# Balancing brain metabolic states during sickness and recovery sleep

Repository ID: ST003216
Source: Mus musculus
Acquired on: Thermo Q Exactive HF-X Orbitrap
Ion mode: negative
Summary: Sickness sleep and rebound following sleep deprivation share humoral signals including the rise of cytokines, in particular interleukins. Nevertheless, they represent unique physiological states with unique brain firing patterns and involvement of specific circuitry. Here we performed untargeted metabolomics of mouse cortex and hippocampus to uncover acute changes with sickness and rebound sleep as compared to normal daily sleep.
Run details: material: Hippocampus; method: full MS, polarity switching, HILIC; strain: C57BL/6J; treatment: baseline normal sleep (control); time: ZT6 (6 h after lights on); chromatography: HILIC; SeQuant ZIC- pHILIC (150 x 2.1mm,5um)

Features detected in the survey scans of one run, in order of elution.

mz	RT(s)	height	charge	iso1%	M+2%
254.0334	515	5.0e5	-	-	-
250.0181	515	4.3e5	-	-	-
231.0981	515	4.2e5	-	-	-
428.1080	515	4.0e5	-	-	-
167.0110	515	4.0e5	-	-	-
96.9693	516	2.0e6	-	-	-
756.1535	516	5.2e5	-	-	-
226.0481	517	4.2e6	-	-	-
78.9588	517	2.8e6	1	5	8
124.0119	517	1.2e6	-	-	-
152.9954	517	1.2e6	-	-	-
181.0267	517	1.1e6	-	-	-
230.0191	517	5.0e5	-	-	-
103.9986	517	3.7e5	-	-	-
124.0248	517	3.0e5	-	-	-
89.0241	518	1.9e6	-	-	-
242.0793	518	1.0e6	-	-	-
124.0320	518	5.9e5	-	-	-
316.0334	518	5.6e5	-	-	-
213.0164	518	3.2e5	-	-	-
157.1229	519	4.3e6	-	-	-
138.0192	519	3.7e6	-	-	-
143.1073	519	3.4e6	-	-	-
87.0449	519	3.3e6	-	-	-
304.0700	519	6.4e5	-	-	-
505.1051	519	3.8e5	-	-	-
195.0505	520	2.1e6	1	8	-
134.0468	520	5.5e5	-	-	-
387.1641	521	4.1e6	1	11	-
471.0694	521	2.8e6	1	12	-
386.1453	521	5.5e5	-	-	-
255.0763	521	3.9e5	-	-	-
121.0291	522	3.8e6	-	-	-
125.0174	522	8.4e5	-	-	-
192.0226	522	5.4e5	-	-	-
310.1247	522	3.8e5	-	-	-
89.0371	524	1.1e6	-	-	-
202.0715	524	1.1e6	-	-	-
130.0720	524	6.8e5	-	-	-
130.0578	524	6.0e5	-	-	-
